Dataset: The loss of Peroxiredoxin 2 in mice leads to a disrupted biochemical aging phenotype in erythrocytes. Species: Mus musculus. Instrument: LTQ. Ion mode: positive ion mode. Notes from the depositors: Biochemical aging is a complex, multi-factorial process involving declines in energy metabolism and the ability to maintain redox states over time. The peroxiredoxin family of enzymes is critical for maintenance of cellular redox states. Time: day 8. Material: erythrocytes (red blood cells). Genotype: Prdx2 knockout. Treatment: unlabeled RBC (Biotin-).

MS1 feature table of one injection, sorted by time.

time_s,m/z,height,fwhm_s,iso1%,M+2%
386,126.2,2.6e4,2,-,-
386,216.1,2.4e4,13,-,-
386,158.2,2.2e4,15,-,-
386,156.1,2.2e4,9,-,-
386,382.1,1.3e4,2,-,-
386,340.9,1.2e4,2,-,-
386,193.1,3.9e4,17,-,-
386,322.6,1.3e4,6,-,-
387,332.0,1.2e4,3,-,-
387,200.0,7.8e4,31,-,-
388,412.6,1.1e4,8,-,-
388,295.9,1.2e4,10,-,-
389,259.8,4.9e4,13,-,-
391,123.1,5.2e4,20,-,-
391,330.0,2.4e4,5,-,-
391,409.8,1.3e4,2,-,-
391,411.5,2.4e4,8,-,-
392,208.0,3.7e4,29,-,-
396,410.7,2.1e4,8,-,-
396,140.2,2.2e4,6,-,-
396,125.2,1.7e4,29,-,-
396,410.0,1.2e4,5,-,-
397,256.1,1.4e4,13,-,-
397,138.2,3.2e4,24,-,-
397,126.2,2.1e4,4,-,-
397,112.2,1.2e4,2,-,-
398,297.3,1.2e4,3,-,-
399,394.4,5.0e4,4,-,-
399,411.9,1.6e4,5,-,-
401,411.4,2.1e4,26,-,-
402,131.1,7.7e4,2,-,-
402,130.2,6.2e4,2,-,-
402,145.1,5.9e4,2,-,-
402,115.1,5.7e4,2,-,-
402,105.1,5.6e4,2,-,-
402,103.2,5.5e4,6,-,-
402,116.2,5.3e4,2,-,-
402,104.1,5.0e4,2,-,-
402,146.2,4.7e4,2,-,-
402,128.2,4.5e4,2,-,-
402,117.1,4.3e4,2,-,-
402,120.2,4.2e4,2,-,-
402,132.2,4.0e4,2,-,-
402,113.1,3.6e4,2,-,-
402,144.1,3.6e4,2,-,-
402,118.2,2.7e4,11,-,-
402,141.2,2.7e4,7,-,-
402,122.2,2.3e4,11,-,-
402,142.2,2.2e4,2,-,-
402,106.2,2.0e4,3,-,-
402,112.2,1.7e4,2,-,-
402,111.2,1.4e4,2,-,-
403,209.2,3.7e4,8,-,-
410,411.8,1.4e4,3,-,-
423,394.4,5.5e4,8,-,-
435,411.2,2.7e4,5,33,11
435,805.1,1.6e4,4,-,-
435,411.7,1.3e4,4,-,-
442,148.1,5.5e4,2,-,-
445,394.4,7.6e4,4,-,-
